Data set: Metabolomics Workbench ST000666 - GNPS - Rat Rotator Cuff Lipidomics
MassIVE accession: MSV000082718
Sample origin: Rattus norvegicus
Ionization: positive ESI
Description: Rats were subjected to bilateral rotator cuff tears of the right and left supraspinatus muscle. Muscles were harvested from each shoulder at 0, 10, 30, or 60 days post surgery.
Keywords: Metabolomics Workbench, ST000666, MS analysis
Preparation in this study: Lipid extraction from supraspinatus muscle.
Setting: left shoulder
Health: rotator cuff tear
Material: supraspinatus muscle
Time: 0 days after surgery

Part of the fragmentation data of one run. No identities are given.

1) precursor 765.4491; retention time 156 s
mz = [695.3544, 686.4388, 695.4592, 660.4267, 184.0726, 765.4594, 678.4307, 650.4139, 677.4532, 677.4161, 705.4444, 545.4073]
intensity = [100, 82, 47, 36, 21, 20, 7, 5, 5, 4, 4, 2]

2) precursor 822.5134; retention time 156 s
mz = [822.5200, 810.5021, 184.0734, 616.1761, 695.3567, 810.2066, 686.4380, 662.4091, 695.4575, 792.4916, 669.4760, 804.5161, 660.4250, 765.4430, 810.5822, 804.4570, 651.4601]
intensity = [100, 57, 17, 13, 10, 9, 6, 5, 5, 4, 4, 3, 3, 3, 2, 2, 1]

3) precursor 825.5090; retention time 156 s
mz = [822.5233, 825.5141, 810.4931, 184.0734, 662.4021, 807.5276, 616.1755, 695.3624, 804.5325, 810.2050, 695.4700, 792.4761]
intensity = [100, 82, 23, 20, 7, 6, 5, 4, 3, 3, 2, 2]

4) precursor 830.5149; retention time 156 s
mz = [828.5392, 184.0734, 812.5411, 810.5255, 794.5281]
intensity = [100, 31, 24, 7, 4]

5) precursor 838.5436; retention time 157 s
mz = [830.5509, 812.5409, 828.5381, 184.0737, 820.5190, 794.5290]
intensity = [100, 19, 17, 16, 7, 4]

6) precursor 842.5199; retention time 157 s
mz = [842.5178, 838.5226, 824.5100, 184.0734, 830.5514, 806.4853, 820.5237, 648.4239, 839.8564, 784.4791, 812.5476, 828.5360, 783.4414]
intensity = [100, 16, 13, 11, 5, 2, 2, 1, 1, 1, 1, 1, 1]

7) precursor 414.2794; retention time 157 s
mz = [313.2748, 184.0730, 149.0230, 59.0638, 313.2461, 295.2994, 277.2858, 337.2864, 205.0861, 60.0640, 314.2428, 313.1585, 161.1261, 137.0997, 86.0981, 153.1293, 148.8912, 388.2463, 379.2878]
intensity = [100, 67, 32, 19, 10, 9, 8, 8, 8, 6, 6, 6, 6, 5, 3, 3, 3, 2, 2]

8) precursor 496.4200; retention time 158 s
mz = [479.3906, 184.0729, 313.2740, 283.1769, 478.3330, 414.2979, 414.3507, 414.3185, 133.0853, 177.1105, 460.3426, 89.0623, 104.1073, 195.1219, 355.3265, 57.0745, 479.4135, 414.3987, 58.0712, 149.0232, 59.0633, 194.1527]
intensity = [100, 97, 82, 27, 21, 18, 17, 15, 14, 12, 10, 10, 10, 9, 9, 9, 8, 7, 7, 6, 4, 3]

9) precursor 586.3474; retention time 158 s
mz = [439.3417, 580.3616, 586.3474, 496.3426, 496.4226, 395.3196, 184.0721, 562.3551, 341.3009, 318.0730, 479.3922, 477.2346, 313.2771, 392.2911, 421.2729, 320.0887, 267.2645, 478.3289, 383.3244, 283.1742]
intensity = [100, 82, 37, 12, 10, 9, 6, 5, 5, 5, 4, 4, 3, 3, 3, 3, 2, 2, 2, 2]

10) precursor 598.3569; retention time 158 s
mz = [439.3429, 580.3602, 586.3517, 598.3579, 496.3405, 184.0735, 562.3528, 318.0734, 341.3104, 395.3138, 496.4182, 580.2398, 562.3676, 586.3989, 204.0419, 478.3240, 390.2721, 479.4015, 197.0803, 320.0800, 586.2982, 580.4903]
intensity = [100, 95, 65, 33, 15, 11, 9, 8, 8, 8, 7, 4, 4, 4, 4, 4, 4, 4, 3, 3, 3, 3]

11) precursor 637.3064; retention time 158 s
mz = [637.3065, 581.2438, 608.3840, 467.3371, 525.1804, 184.0737, 337.0251, 393.0880, 469.1174, 635.2980]
intensity = [100, 43, 21, 18, 12, 5, 4, 4, 3, 1]

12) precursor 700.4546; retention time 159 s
mz = [700.4539, 184.0734, 659.2872, 637.3055, 581.2427, 659.4147, 525.1828, 698.2429, 637.4305, 682.4096]
intensity = [100, 19, 11, 8, 6, 2, 2, 1, 1, 1]
